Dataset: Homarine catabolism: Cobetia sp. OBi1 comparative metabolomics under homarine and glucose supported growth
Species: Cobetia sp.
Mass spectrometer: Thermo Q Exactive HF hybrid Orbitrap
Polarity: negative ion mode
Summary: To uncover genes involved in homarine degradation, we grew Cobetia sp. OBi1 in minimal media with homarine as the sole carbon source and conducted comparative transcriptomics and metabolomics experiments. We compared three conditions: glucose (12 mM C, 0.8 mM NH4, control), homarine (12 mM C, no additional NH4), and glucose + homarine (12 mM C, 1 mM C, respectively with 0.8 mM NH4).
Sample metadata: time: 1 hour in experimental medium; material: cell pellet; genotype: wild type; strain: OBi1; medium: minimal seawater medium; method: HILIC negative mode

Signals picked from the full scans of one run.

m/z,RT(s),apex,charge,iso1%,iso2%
99.925,5,1.9e5,-,-,-
122.024,5,1.2e5,-,-,-
115.014,5,9.2e4,-,-,-
127.014,5,4.7e4,-,-,-
139.998,5,4.6e4,-,-,-
100.984,6,2.9e5,-,-,-
87.019,6,2.8e5,-,-,-
88.987,6,2.6e5,-,-,-
99.019,6,2.6e5,-,-,-
82.960,6,2.4e5,-,-,-
100.003,6,2.4e5,-,-,-
105.045,6,2.3e5,-,-,-
130.040,6,2.3e5,-,-,-
124.051,6,2.2e5,-,-,-
118.040,6,2.2e5,-,-,-
125.035,6,2.1e5,-,-,-
159.067,6,2.1e5,-,-,-
133.051,6,2.0e5,-,-,-
175.062,6,2.0e5,-,-,-
114.019,6,2.0e5,-,-,-
111.055,6,2.0e5,-,-,-
121.051,6,1.9e5,-,-,-
171.067,6,1.8e5,-,-,-
150.066,6,1.8e5,-,-,-
157.051,6,1.8e5,-,-,-
137.035,6,1.7e5,-,-,-
74.024,6,1.6e5,-,-,-
69.008,6,1.6e5,-,-,-
111.019,6,1.5e5,-,-,-
63.991,6,1.5e5,-,-,-
96.056,6,1.5e5,-,-,-
138.066,6,1.4e5,-,-,-
112.984,6,1.4e5,-,-,-
149.046,6,1.3e5,-,-,-
94.029,6,1.1e5,-,-,-
84.019,6,1.1e5,-,-,-
152.046,6,1.0e5,-,-,-
84.044,6,9.1e4,-,-,-
165.018,6,9.0e4,-,-,-
144.974,6,8.9e4,-,-,-
